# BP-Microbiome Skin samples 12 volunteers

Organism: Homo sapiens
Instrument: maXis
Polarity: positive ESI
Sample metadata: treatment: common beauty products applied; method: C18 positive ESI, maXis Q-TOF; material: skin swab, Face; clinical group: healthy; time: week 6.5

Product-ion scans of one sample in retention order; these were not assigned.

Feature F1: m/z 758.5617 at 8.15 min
215.1254: 410
311.2967: 418
315.2233: 444
338.1113: 461
354.2286: 512
382.3207: 427
402.2660: 418
412.3965: 487
427.2961: 418
442.2607: 999
549.3895: 487
584.6804: 470
629.3246: 563
659.4557: 521
699.2713: 470
709.0886: 615
741.5291: 410
755.4429: 410
755.4990: 478
756.0441: 546
757.0312: 879
758.5639: 914

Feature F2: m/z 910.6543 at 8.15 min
140.0681: 731
183.1000: 646
189.1669: 573
195.0966: 682
255.2331: 840
262.1939: 792
263.1444: 792
423.2867: 779
441.2551: 828
449.3151: 682
471.2612: 633
489.2441: 597
491.3302: 999
495.3000: 573
566.9402: 585
793.5472: 682
860.8867: 560
890.5587: 597
907.6122: 950
908.6292: 938
909.1342: 731
910.6529: 974

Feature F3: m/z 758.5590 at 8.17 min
105.0658: 495
127.1467: 999
149.0616: 469
187.1518: 469
212.2544: 599
274.1769: 721
322.2256: 469
326.0014: 565
385.2573: 460
390.8101: 434
403.1797: 547
431.1967: 452
484.6864: 487
488.3433: 460
494.3362: 452
507.1162: 539
661.4827: 704
662.4816: 521
742.9230: 521
749.7660: 469
756.5070: 452
756.5474: 495

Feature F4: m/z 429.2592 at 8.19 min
111.0686: 117
135.0832: 74
140.0705: 109
141.0888: 97
186.1551: 74
186.9017: 84
187.1355: 99
191.1879: 142
237.1819: 86
251.0361: 72
297.2606: 90
324.3345: 99
336.1982: 134
341.3060: 111
360.3273: 95
362.9358: 58
409.7325: 66
413.3742: 82
415.8150: 49
424.2322: 76
427.3374: 66
429.2604: 999

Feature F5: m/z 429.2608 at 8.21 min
123.9393: 137
128.9824: 125
151.1291: 156
161.0601: 131
165.0939: 177
182.0766: 118
187.1328: 146
209.1840: 140
217.0776: 152
225.1622: 187
226.9466: 196
237.1799: 177
292.1857: 128
297.1029: 96
341.2361: 146
361.7891: 109
375.7684: 93
381.2604: 134
395.3188: 106
412.3562: 96
427.3571: 134
429.2628: 999

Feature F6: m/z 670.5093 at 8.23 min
111.9671: 289
117.0896: 237
127.1512: 331
133.0920: 341
184.8879: 241
199.1437: 270
218.0571: 322
229.1321: 246
238.8994: 312
243.0903: 379
272.1071: 265
273.1772: 336
313.2817: 270
385.2300: 246
461.3154: 270
533.0830: 265
563.1035: 251
605.4058: 251
653.5295: 275
659.9667: 251
667.9804: 270
670.5148: 999

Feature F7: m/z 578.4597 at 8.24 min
84.9152: 267
117.1025: 289
137.1311: 262
177.1109: 199
185.1231: 244
199.1353: 226
207.1391: 221
213.0372: 253
215.1265: 999
281.2531: 253
296.8563: 212
353.2268: 203
397.3413: 230
398.7374: 190
468.9340: 208
516.1273: 244
522.4649: 240
533.3309: 276
546.4257: 267
572.0546: 271
575.3591: 226
575.4259: 235

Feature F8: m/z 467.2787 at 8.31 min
111.0791: 521
133.0852: 304
154.9978: 313
218.0806: 365
255.9611: 252
337.1906: 295
400.8163: 313
409.2258: 321
422.3918: 348
431.2589: 391
435.3556: 104
449.3758: 330
464.3392: 235
465.1664: 287
465.3494: 356
467.2786: 999

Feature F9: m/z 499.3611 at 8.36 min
101.0560: 145
149.0955: 131
177.1136: 113
191.1024: 99
196.8724: 104
231.1921: 123
253.1004: 94
282.8224: 111
303.8987: 113
312.8317: 128
330.2544: 131
367.1139: 101
390.8772: 143
440.0262: 133
454.3525: 138
479.3185: 143
482.2608: 136
483.3646: 158
488.2822: 113
496.3275: 111
496.3851: 99
499.3611: 999

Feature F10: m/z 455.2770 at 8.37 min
125.0328: 121
189.1643: 38
205.9278: 187
223.2157: 166
244.8540: 42
275.1951: 42
325.8077: 128
378.8500: 163
379.7831: 184
383.3634: 177
389.9736: 156
397.7813: 208
401.1268: 142
407.4622: 21
435.7828: 118
437.3654: 160
438.8800: 166
451.7755: 59
452.4644: 90
453.2979: 97
453.3708: 142
455.2812: 999

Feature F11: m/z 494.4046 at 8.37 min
81.0331: 439
87.0461: 495
89.0626: 390
133.0852: 804
173.1516: 390
178.1124: 439
182.1599: 536
188.9046: 609
214.1557: 455
243.1989: 552
254.0278: 422
270.8788: 455
279.2331: 439
283.1734: 406
283.2738: 528
332.2297: 430
363.1707: 503
413.3177: 455
449.3804: 999
477.3922: 512
484.8398: 414
494.4001: 487

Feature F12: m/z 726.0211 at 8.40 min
117.0862: 589
133.0844: 999
149.0905: 410
175.9592: 452
177.1187: 709
188.0993: 470
215.1280: 572
237.9018: 478
367.8833: 452
384.7579: 401
399.2216: 452
427.2509: 461
585.4497: 529
591.3955: 546
595.2209: 435
596.6768: 538
659.4047: 418
660.4925: 427
668.4506: 461
674.4622: 444
685.4152: 478
723.5468: 401

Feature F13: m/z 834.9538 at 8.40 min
133.0920: 714
147.0464: 702
163.0720: 690
177.1135: 761
207.1049: 999
217.1918: 654
223.1413: 868
224.0687: 678
238.0980: 856
309.1678: 654
323.1933: 785
337.2158: 654
359.0415: 750
370.1975: 809
391.2817: 714
423.3644: 737
482.3519: 726
488.7254: 726
513.3667: 690
664.6834: 737
721.3589: 654
732.5342: 737

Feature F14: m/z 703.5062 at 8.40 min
131.0769: 245
133.0851: 633
134.0892: 254
169.1905: 233
177.1123: 276
227.1292: 233
252.8788: 258
253.2868: 267
270.7249: 301
281.8434: 267
309.1888: 233
319.2953: 233
322.9110: 284
455.3357: 276
477.3397: 258
519.1528: 245
657.7722: 263
686.9879: 245
697.4819: 241
699.8655: 297
700.5073: 336
703.5095: 999

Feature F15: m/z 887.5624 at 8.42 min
176.0805: 193
227.1052: 159
328.7924: 153
344.8663: 162
402.2180: 181
431.2542: 159
451.1794: 165
454.7418: 211
455.2769: 999
455.3440: 233
456.2798: 215
459.2763: 162
468.7527: 150
485.3690: 132
507.2591: 147
559.4247: 156
639.7666: 178
685.4097: 328
718.5103: 132
741.9745: 233
868.6321: 141
878.8979: 150

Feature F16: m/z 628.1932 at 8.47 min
97.1007: 632
113.1312: 455
116.1108: 462
133.0852: 557
142.9176: 503
149.0518: 503
151.1121: 469
167.0564: 408
223.0653: 591
226.0641: 476
227.0216: 408
266.9978: 401
283.0229: 428
285.0132: 462
286.0053: 686
299.0576: 741
341.0270: 455
355.0688: 734
359.0299: 795
365.1244: 476
371.0987: 999
445.1131: 605

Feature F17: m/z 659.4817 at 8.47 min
95.0877: 722
98.1042: 902
101.0560: 652
133.0853: 694
154.1526: 999
161.1308: 832
188.1322: 694
207.1334: 736
221.2272: 819
313.2150: 680
342.3499: 680
391.3568: 819
413.2531: 902
418.8570: 805
440.3848: 736
482.4004: 680
497.7767: 777
644.4724: 639
650.9534: 930
653.4462: 736
656.5089: 874
659.4911: 694

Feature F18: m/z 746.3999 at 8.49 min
87.0442: 544
89.0626: 562
111.1168: 562
119.0514: 491
145.0741: 678
147.0502: 642
159.1033: 660
162.9072: 589
163.0789: 999
173.1485: 553
195.0440: 491
199.1241: 767
207.1006: 491
212.1879: 705
225.1742: 527
363.2502: 696
414.2559: 535
474.8546: 517
728.3225: 509
740.5032: 598
743.9911: 580
746.3888: 527

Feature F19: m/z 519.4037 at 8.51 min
115.0770: 324
115.1137: 862
117.0916: 999
161.0121: 209
173.1518: 600
175.1339: 301
214.1564: 547
231.1948: 407
239.1606: 223
243.1726: 271
251.1911: 206
270.2198: 193
272.1965: 240
272.7402: 215
289.2331: 181
290.2278: 187
301.7121: 187
307.7468: 190
375.2482: 204
387.2771: 184
411.1057: 195
511.9014: 243

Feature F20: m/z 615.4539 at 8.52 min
97.1006: 674
111.1376: 604
125.0972: 639
131.0701: 685
133.0859: 720
144.0772: 651
162.0126: 674
205.1068: 685
266.2525: 616
276.1521: 825
315.9614: 709
325.2730: 709
397.2381: 755
399.8136: 685
403.8224: 639
409.2777: 604
427.3495: 685
429.2668: 662
452.3711: 767
571.7690: 697
607.4453: 999
615.4552: 790

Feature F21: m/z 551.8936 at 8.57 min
89.0658: 845
102.0658: 442
133.0869: 999
166.0944: 422
177.1125: 476
201.1181: 463
215.0908: 516
219.1183: 476
243.1482: 469
252.0548: 416
385.3670: 684
406.2396: 537
530.3926: 436
530.5117: 463
540.9000: 516
541.3946: 476
543.3725: 771
543.8826: 577
549.3703: 724
549.4043: 959
549.9178: 691
551.8895: 664

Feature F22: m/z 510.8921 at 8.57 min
90.9732: 500
97.1046: 508
115.1134: 637
117.0884: 999
134.1147: 500
171.1408: 560
173.1518: 491
175.1298: 448
208.1419: 439
223.2485: 431
232.1847: 422
255.1604: 973
269.7155: 431
286.1924: 448
346.7783: 422
360.9883: 448
373.2068: 542
466.3980: 517
475.3360: 422
489.8123: 861
492.8042: 422
509.3809: 491

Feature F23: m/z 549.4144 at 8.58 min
107.1010: 439
111.1210: 462
129.0954: 454
133.0874: 636
158.9630: 681
166.0943: 583
177.1169: 462
199.1214: 424
219.1270: 575
240.1333: 500
380.2910: 424
406.3636: 469
410.7878: 447
417.7350: 530
528.9833: 553
532.8860: 704
537.5079: 424
540.8961: 999
543.3889: 477
543.8728: 401
547.3868: 689
549.4066: 833

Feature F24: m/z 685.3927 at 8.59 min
80.9491: 122
99.1229: 165
115.1126: 135
173.1544: 155
184.8922: 173
185.1178: 173
227.2014: 153
265.1446: 163
314.8038: 109
337.3075: 125
377.9376: 107
392.8330: 112
412.2476: 112
435.2395: 109
458.6935: 112
479.3664: 135
481.3925: 104
572.4164: 104
583.4367: 112
596.7552: 160
682.9980: 142
685.3909: 999

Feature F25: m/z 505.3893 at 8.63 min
85.1028: 547
89.0581: 999
111.0434: 412
133.0852: 436
155.0993: 563
177.1143: 484
199.1269: 491
210.1183: 571
231.1617: 516
232.1269: 452
243.1554: 555
285.2747: 380
362.2128: 547
382.8381: 484
484.8484: 365
486.9474: 523
496.8724: 373
497.3757: 436
499.3422: 500
499.7033: 436
501.4245: 412
503.3577: 396

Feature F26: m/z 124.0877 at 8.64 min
97.0732: 136
124.0886: 999

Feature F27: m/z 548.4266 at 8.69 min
101.0980: 342
115.1115: 645
116.1121: 275
117.0919: 543
173.1530: 999
175.1278: 425
212.1764: 275
214.1573: 448
231.1971: 515
233.1726: 362
241.1942: 425
243.1720: 488
243.1927: 334
271.2193: 283
298.7330: 397
299.2383: 279
301.2169: 409
423.3321: 409
424.3225: 295
480.3854: 307
540.4124: 460
542.3921: 279

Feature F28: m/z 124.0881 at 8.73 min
123.0911: 109
123.1131: 180
124.0368: 163
124.0871: 999

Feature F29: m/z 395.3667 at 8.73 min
80.9473: 373
126.9788: 611
133.0968: 420
135.1204: 420
147.1142: 999
159.1161: 507
160.1232: 301
175.9622: 484
177.0662: 174
192.1317: 309
195.1303: 555
200.1608: 658
213.1593: 301
221.2392: 190
228.9368: 444
264.2069: 484
273.2597: 579
304.2491: 547
355.7650: 412
377.3390: 206
380.3648: 460
393.2905: 420

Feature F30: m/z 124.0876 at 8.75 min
122.8948: 118
123.9704: 172
124.0356: 140
124.0875: 999

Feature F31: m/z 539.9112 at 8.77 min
113.1292: 396
115.1112: 500
116.1153: 542
118.0922: 465
155.1960: 474
161.1310: 612
169.1985: 525
173.1545: 612
200.8617: 388
204.9279: 517
243.1576: 500
270.9315: 413
284.8119: 431
307.2628: 448
309.2592: 448
349.2705: 405
452.8033: 396
481.3927: 448
505.3144: 482
521.4094: 594
536.5178: 491
537.4575: 999

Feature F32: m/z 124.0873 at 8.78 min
105.9542: 125
115.1426: 205
124.0888: 999

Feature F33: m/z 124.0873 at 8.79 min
123.0877: 112
124.0370: 114
124.0545: 82
124.0865: 999

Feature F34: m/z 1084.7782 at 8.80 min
140.0659: 650
184.1184: 714
314.7579: 809
343.1302: 666
367.1786: 729
377.2460: 824
504.7032: 999
519.7197: 634
533.4413: 650
635.4605: 872
643.4534: 666
656.9624: 650
671.6572: 967
705.6262: 904
735.5673: 729
789.5770: 951
871.4949: 856
919.2631: 634
1017.6016: 761
1080.8702: 872
1082.7754: 650
1084.7620: 666

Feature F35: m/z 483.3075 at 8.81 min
100.1249: 122
149.1052: 192
165.1349: 122
165.1579: 139
177.1057: 134
184.8853: 131
185.8949: 147
191.0061: 134
214.1587: 136
228.1642: 150
231.1497: 142
262.7578: 120
262.9351: 186
300.8084: 136
347.1891: 142
350.8286: 173
360.7691: 159
368.2459: 164
385.3004: 122
435.4344: 178
438.7874: 120
483.3095: 999

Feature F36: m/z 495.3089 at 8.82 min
93.0689: 124
95.0877: 94
184.8908: 82
192.9231: 145
239.1546: 101
255.2714: 61
268.2612: 56
275.0896: 87
284.8150: 138
286.8517: 70
352.8049: 96
353.2867: 106
357.2661: 89
360.7615: 66
424.1136: 103
449.3745: 89
451.3573: 110
454.7339: 75
477.4183: 94
492.3318: 68
493.3954: 68
495.3075: 999

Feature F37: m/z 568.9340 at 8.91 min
81.0334: 359
90.9770: 326
97.0615: 397
101.0994: 364
115.1134: 999
117.0907: 530
173.1530: 579
174.1577: 508
175.1299: 866
214.1529: 933
243.1772: 591
249.2138: 320
251.2474: 364
269.7187: 342
281.2299: 392
283.2191: 430
289.2409: 315
291.2251: 414
298.7408: 320
357.2737: 392
366.2878: 326
480.3898: 370

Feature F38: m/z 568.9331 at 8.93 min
81.0320: 214
115.1120: 259
117.0935: 557
153.1250: 150
173.1527: 999
173.1778: 164
175.1348: 256
185.1335: 259
193.1551: 166
232.2040: 199
233.1730: 320
234.1758: 283
280.2206: 153
283.2269: 157
289.2388: 206
315.2659: 190
315.7787: 159
349.2553: 155
424.3306: 303
534.4903: 172
552.4961: 272
553.5013: 225

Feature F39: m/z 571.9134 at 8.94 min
76.0775: 227
81.0327: 369
101.0947: 323
115.1109: 999
117.0925: 486
135.1133: 292
173.1558: 938
175.1317: 350
175.1928: 224
185.1376: 461
214.1552: 415
231.1938: 387
233.1741: 234
280.2661: 360
330.2387: 372
347.2816: 264
369.2585: 237
427.3129: 234
534.4969: 277
552.4969: 725
553.5066: 369
569.4283: 261

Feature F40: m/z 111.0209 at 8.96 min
93.0765: 103
98.9665: 706
106.0113: 999

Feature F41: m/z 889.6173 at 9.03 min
133.0828: 259
190.9016: 204
265.1897: 228
288.1864: 251
295.2023: 228
311.1425: 247
331.9651: 274
379.1246: 220
422.8902: 235
433.1597: 274
441.2835: 316
471.3073: 999
472.3123: 467
472.4100: 293
473.3210: 220
528.7908: 216
576.4467: 243
587.4044: 208
665.5038: 251
833.5188: 297
835.8506: 228
885.7010: 309

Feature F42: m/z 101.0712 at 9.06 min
101.0744: 999

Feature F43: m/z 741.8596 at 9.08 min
89.0607: 553
133.0852: 853
159.1209: 515
173.1281: 461
189.0959: 538
207.1012: 722
251.1318: 792
299.0662: 522
337.1956: 599
382.2665: 561
403.7633: 484
425.2526: 599
499.3479: 469
510.1112: 469
513.2983: 461
515.2921: 515
573.4460: 999
621.4517: 607
739.4091: 469
739.4919: 507
739.8964: 799
741.8625: 784

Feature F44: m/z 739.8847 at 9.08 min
75.0269: 343
133.0844: 999
139.0349: 349
145.1209: 372
147.0517: 402
164.9127: 349
194.1289: 538
214.1237: 337
231.1376: 378
251.1257: 656
255.2396: 331
281.0431: 514
465.1663: 331
468.7834: 343
486.3379: 337
513.3052: 585
557.3303: 438
572.2639: 438
706.4500: 331
706.4922: 331
736.8994: 337
739.8796: 449

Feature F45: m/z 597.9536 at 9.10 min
76.0757: 449
90.9750: 377
115.1143: 969
117.0914: 999
172.0260: 461
173.1254: 413
173.1554: 646
174.1483: 431
196.1476: 395
231.1960: 987
233.1729: 712
243.1739: 377
261.7050: 431
269.7609: 490
270.2214: 443
289.2392: 586
308.8604: 413
347.2926: 467
365.2914: 557
482.3764: 383
563.4194: 383
595.4807: 526

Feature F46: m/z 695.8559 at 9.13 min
147.0468: 475
195.0637: 450
207.1061: 442
218.9214: 573
226.9530: 467
268.9849: 442
305.2036: 491
309.1930: 434
393.7718: 491
394.8850: 442
399.2345: 467
409.2774: 540
413.7793: 557
425.2657: 917
442.3239: 524
473.4485: 508
519.1586: 483
523.7480: 467
629.4920: 516
692.4609: 508
693.3662: 475
695.8549: 999

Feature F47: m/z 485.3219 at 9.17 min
133.0830: 94
175.0299: 77
179.1807: 79
183.2133: 65
197.1906: 75
228.2485: 77
240.1581: 79
317.8270: 87
336.3336: 89
352.8201: 74
368.8110: 67
416.8296: 80
441.2575: 85
441.2909: 89
451.7505: 72
454.2639: 102
459.7929: 75
464.3482: 80
473.3142: 79
475.3577: 102
483.3817: 74
485.3233: 999

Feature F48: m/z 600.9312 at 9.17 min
80.9044: 328
115.1136: 676
117.0919: 435
118.0965: 353
133.9812: 338
157.1205: 328
163.1713: 312
173.1537: 481
175.1307: 312
176.1362: 307
186.1390: 394
214.1561: 563
234.2156: 318
281.1001: 563
288.2712: 338
328.7643: 405
357.2664: 348
391.2549: 323
485.3262: 410
535.4316: 318
596.4739: 338
598.4781: 999

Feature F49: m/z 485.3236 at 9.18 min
101.0641: 66
135.1227: 70
183.2080: 91
184.2103: 65
184.8909: 73
198.1129: 74
258.0074: 73
284.8153: 90
291.2288: 67
300.7949: 87
306.8971: 65
313.2013: 65
318.2560: 62
352.8041: 108
360.7468: 77
369.3802: 63
400.2399: 65
442.2855: 76
451.3763: 77
482.1914: 69
483.4077: 65
485.3253: 999

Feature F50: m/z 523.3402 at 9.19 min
162.9099: 149
173.1545: 215
184.8936: 212
190.9046: 177
194.1457: 163
195.1025: 139
216.9240: 173
217.9781: 156
291.8262: 191
311.2623: 160
327.6551: 170
340.9650: 139
357.2063: 153
360.7997: 187
381.3295: 250
383.3328: 156
435.7751: 139
464.6868: 163
479.3929: 270
482.2612: 173
521.4371: 160
523.3397: 999

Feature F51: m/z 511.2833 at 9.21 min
97.0597: 103
142.9383: 999
144.9371: 131
160.9508: 153
165.1633: 69
177.1695: 133
186.8831: 97
190.8980: 89
197.1545: 84
232.9125: 70
255.2020: 100
261.1849: 73
342.7737: 164
342.8731: 72
344.0152: 83
369.3461: 81
415.8079: 83
441.3122: 70
449.4470: 73
465.7848: 116
494.3945: 70
509.3739: 130

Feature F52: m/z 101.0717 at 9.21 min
101.0721: 999

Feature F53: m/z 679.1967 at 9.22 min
107.9691: 247
110.8741: 259
142.9379: 999
147.0155: 226
241.2147: 633
255.2348: 498
264.8429: 498
321.9053: 263
325.1628: 312
342.7921: 226
370.3745: 238
383.1424: 477
437.3710: 226
463.4495: 238
511.2913: 522
512.2966: 226
552.3631: 238
607.5073: 312
641.6254: 312
663.4521: 325
676.4648: 271
677.4824: 329

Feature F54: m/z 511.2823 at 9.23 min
89.0626: 68
105.0639: 70
106.9530: 69
111.0834: 69
119.0880: 70
124.0014: 76
142.9389: 999
160.9513: 180
167.1079: 66
168.9194: 73
184.8881: 64
207.1393: 71
210.0247: 80
216.9315: 84
240.9042: 65
268.8869: 70
277.0948: 80
491.4195: 65
493.4178: 97
507.8065: 66
509.3846: 117
511.2805: 300

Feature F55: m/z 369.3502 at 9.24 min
133.0991: 370
139.1617: 294
151.1146: 363
173.1204: 335
184.8922: 438
200.0258: 335
211.1989: 240
215.1870: 322
243.9406: 274
248.2347: 178
250.0012: 356
257.2255: 274
327.8421: 308
329.1969: 246
335.1824: 287
336.1950: 253
338.3380: 178
353.1973: 376
353.2234: 301
367.3427: 226
367.4150: 370
369.3487: 999

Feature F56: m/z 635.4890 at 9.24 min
108.0888: 382
115.1148: 438
116.1152: 303
164.9179: 707
167.0642: 399
173.1540: 999
175.1314: 365
199.1439: 320
214.1543: 365
222.8819: 533
242.1987: 320
243.2053: 309
268.8348: 309
270.7090: 370
284.8119: 326
298.7332: 303
329.2474: 404
385.8043: 382
398.2735: 309
524.3438: 309
621.4275: 370
632.4577: 314

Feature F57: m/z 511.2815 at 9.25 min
113.0234: 81
125.1528: 56
142.9389: 999
143.9533: 80
144.9328: 76
160.9498: 61
161.0803: 87
162.9071: 65
177.1056: 62
207.1763: 62
255.1983: 59
268.1342: 84
294.9448: 78
346.7816: 66
412.3362: 69
420.8569: 78
424.1995: 57
426.8240: 75
469.3904: 58
491.8069: 63
508.4154: 76
511.2847: 210

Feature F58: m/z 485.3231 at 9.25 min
99.0754: 132
113.0995: 108
133.0853: 154
183.1055: 207
190.9100: 110
191.1517: 129
200.8671: 116
233.8869: 170
284.8082: 140
288.8382: 108
302.9013: 116
313.2747: 108
329.2543: 140
352.7936: 102
369.3720: 127
402.7528: 137
418.8487: 113
419.3208: 100
437.7687: 105
459.7540: 164
469.7954: 105
485.3244: 999

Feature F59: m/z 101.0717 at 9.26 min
82.8904: 530
101.0718: 999

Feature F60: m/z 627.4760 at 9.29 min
115.1115: 575
117.0914: 504
118.0963: 513
124.0433: 548
157.0936: 592
159.1393: 628
173.1530: 672
174.1627: 690
214.1507: 575
222.8784: 937
226.9465: 566
231.1827: 557
233.1728: 548
243.1770: 530
299.2414: 539
301.2223: 601
309.2118: 521
327.7624: 539
402.3218: 513
561.4583: 999
580.9417: 575
625.4556: 928
